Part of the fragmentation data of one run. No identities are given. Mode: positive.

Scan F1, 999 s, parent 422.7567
ms2 = [
    (336.236,100),
    (337.287,34),
    (134.131,31),
    (405.271,17),
    (148.122,10),
    (407.257,9),
    (350.248,9),
    (322.250,9),
    (296.195,8),
    (338.283,8),
    (239.084,7),
    (135.118,4),
    (406.320,4),
    (351.254,4),
    (323.164,3),
    (149.132,2),
    (297.229,2),
    (133.123,2),
    (170.123,2),
    (404.672,1),
    (378.288,1),
    (352.324,1),
    (353.022,1),
    (366.333,1),
    (406.852,1),
    (377.275,1),
    (119.105,1)
]

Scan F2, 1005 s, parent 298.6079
ms2 = [
    (251.999,100),
    (263.272,68),
    (279.334,42),
    (145.022,33),
    (280.252,32),
    (283.930,32),
    (177.116,30),
    (186.115,26),
    (179.959,24),
    (230.146,12),
    (147.186,11),
    (243.270,10),
    (253.021,10),
    (191.051,9),
    (143.021,7),
    (129.052,6),
    (281.081,4)
]

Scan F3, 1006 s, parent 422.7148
ms2 = [
    (336.265,100),
    (337.226,29),
    (134.127,16),
    (350.299,12),
    (148.144,11),
    (322.222,8),
    (407.234,8),
    (405.235,6),
    (351.235,6),
    (338.254,5),
    (239.180,3),
    (364.248,3),
    (377.250,2),
    (296.231,2),
    (149.096,2),
    (120.104,2),
    (323.135,2),
    (135.106,2),
    (163.162,2),
    (176.105,2),
    (406.241,1),
    (376.736,1),
    (365.229,1),
    (378.382,1),
    (350.967,1),
    (162.143,1),
    (341.287,1)
]

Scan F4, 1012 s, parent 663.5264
ms2 = [
    (607.335,100),
    (551.272,75),
    (495.225,26),
    (552.306,26),
    (608.287,26),
    (496.243,15),
    (543.358,5),
    (647.348,4),
    (283.243,4),
    (405.203,4),
    (645.386,3),
    (643.509,2),
    (269.331,2),
    (233.139,2),
    (336.104,2),
    (489.281,2),
    (549.286,2),
    (551.794,2),
    (540.241,2),
    (651.647,2),
    (646.565,2),
    (497.391,1),
    (651.096,1),
    (270.272,1),
    (639.292,1),
    (495.821,1),
    (606.831,1),
    (625.455,1),
    (559.350,1),
    (440.173,1),
    (569.334,1),
    (593.866,1),
    (299.179,1),
    (289.125,1),
    (644.267,1),
    (438.897,1)
]

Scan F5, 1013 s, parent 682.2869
ms2 = [
    (233.033,100),
    (657.341,73),
    (614.310,48),
    (444.698,43),
    (290.985,43),
    (232.783,40),
    (563.303,39),
    (670.855,39),
    (606.270,37),
    (541.233,36),
    (389.381,32),
    (406.366,29),
    (425.206,28),
    (670.193,27),
    (556.389,26),
    (598.755,26),
    (354.928,25),
    (367.221,25),
    (658.326,25),
    (498.278,24),
    (657.717,24),
    (465.017,23),
    (349.195,22),
    (416.058,22)
]

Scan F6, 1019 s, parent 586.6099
ms2 = [
    (530.327,100),
    (474.311,85),
    (475.303,31),
    (531.361,27),
    (476.341,6),
    (532.332,4),
    (568.314,3),
    (281.251,2),
    (283.317,2),
    (371.132,2),
    (542.085,2),
    (372.195,2),
    (530.804,2),
    (403.147,1),
    (439.156,1),
    (569.252,1),
    (473.375,1),
    (567.954,1)
]

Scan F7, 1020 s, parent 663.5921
ms2 = [
    (607.322,100),
    (551.278,93),
    (552.255,40),
    (608.330,36),
    (495.259,31),
    (496.271,23),
    (543.329,6),
    (553.243,4),
    (497.122,3),
    (552.778,3),
    (609.270,3),
    (490.385,2),
    (647.219,2),
    (336.073,2),
    (505.271,2),
    (544.355,2),
    (645.506,2),
    (405.282,2),
    (227.114,2),
    (233.128,2),
    (661.481,2),
    (549.305,2),
    (627.385,2),
    (542.373,2),
    (411.369,1),
    (269.206,1),
    (564.328,1),
    (644.578,1),
    (283.224,1),
    (650.922,1),
    (601.241,1),
    (489.228,1),
    (644.812,1),
    (453.555,1),
    (243.126,1),
    (618.555,1)
]

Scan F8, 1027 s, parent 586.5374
ms2 = [
    (530.337,100),
    (474.303,81),
    (371.216,40),
    (475.305,34),
    (531.310,30),
    (281.271,24),
    (568.396,17),
    (570.340,13),
    (567.282,11),
    (283.220,11),
    (569.323,10),
    (476.395,8),
    (315.151,7),
    (372.276,6),
    (541.368,6),
    (567.587,6),
    (329.236,5),
    (282.240,5),
    (487.195,4),
    (313.162,4),
    (327.291,4),
    (445.303,4),
    (566.961,4),
    (568.921,3),
    (558.272,3),
    (361.314,3),
    (473.246,3),
    (285.078,3),
    (551.442,3),
    (532.373,3),
    (432.284,3),
    (429.207,3),
    (362.194,2),
    (576.804,2),
    (255.219,2),
    (539.111,2)
]

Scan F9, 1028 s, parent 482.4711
ms2 = [
    (465.307,100),
    (283.152,56),
    (466.290,22),
    (284.139,8),
    (463.351,6),
    (464.300,6),
    (177.108,4),
    (467.313,3),
    (464.544,3),
    (327.138,2),
    (226.200,2),
    (239.113,1),
    (271.217,1),
    (399.057,1),
    (273.267,1),
    (282.246,1),
    (227.086,1),
    (200.250,1),
    (450.367,1),
    (371.199,1)
]

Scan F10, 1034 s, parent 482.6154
ms2 = [
    (465.329,100),
    (283.115,55),
    (466.318,22),
    (284.156,7),
    (465.901,7),
    (464.544,6),
    (226.243,4),
    (177.044,3),
    (467.008,2),
    (467.425,2),
    (285.143,2),
    (227.199,2),
    (244.119,2),
    (464.099,2),
    (437.257,2),
    (311.136,2),
    (277.158,1),
    (415.242,1),
    (399.266,1),
    (418.933,1),
    (256.266,1),
    (315.208,1),
    (326.073,1),
    (217.152,1),
    (435.238,1),
    (325.142,1)
]

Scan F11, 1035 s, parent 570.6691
ms2 = [
    (371.200,100),
    (553.320,79),
    (554.333,26),
    (372.174,18),
    (177.052,9),
    (327.152,7),
    (552.332,6),
    (315.187,5),
    (415.235,4),
    (265.095,4),
    (221.206,4),
    (509.426,4),
    (271.165,4),
    (283.081,4),
    (227.267,3),
    (555.430,3),
    (561.582,3),
    (551.455,3),
    (329.138,3),
    (552.703,3),
    (560.901,3),
    (535.413,3),
    (305.178,2),
    (297.198,2),
    (425.227,2),
    (524.378,2),
    (448.233,2),
    (400.430,2),
    (281.111,2),
    (561.181,2),
    (331.136,2),
    (553.822,2),
    (451.243,2),
    (551.954,2),
    (316.273,2),
    (239.142,2)
]

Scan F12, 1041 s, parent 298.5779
ms2 = [
    (268.178,100),
    (188.117,82),
    (279.135,79),
    (280.929,78),
    (186.211,75),
    (254.177,57),
    (253.272,47),
    (252.741,37),
    (230.990,27),
    (128.112,27),
    (263.076,25),
    (281.226,20),
    (239.188,16),
    (261.271,16),
    (198.990,16),
    (197.146,15),
    (199.215,14),
    (250.865,14),
    (262.178,12),
    (184.115,10),
    (209.267,8),
    (280.140,7),
    (187.892,6),
    (214.954,6),
    (205.261,3),
    (101.073,2)
]

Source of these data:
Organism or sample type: Fungi
Acquired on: amaZon X
Preparation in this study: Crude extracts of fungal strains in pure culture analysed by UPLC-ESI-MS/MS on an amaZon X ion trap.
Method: UPLC-ESI-MS/MS, amaZon X
Setting: root endosphere isolate
Material: crude extract of pure fungal culture
Data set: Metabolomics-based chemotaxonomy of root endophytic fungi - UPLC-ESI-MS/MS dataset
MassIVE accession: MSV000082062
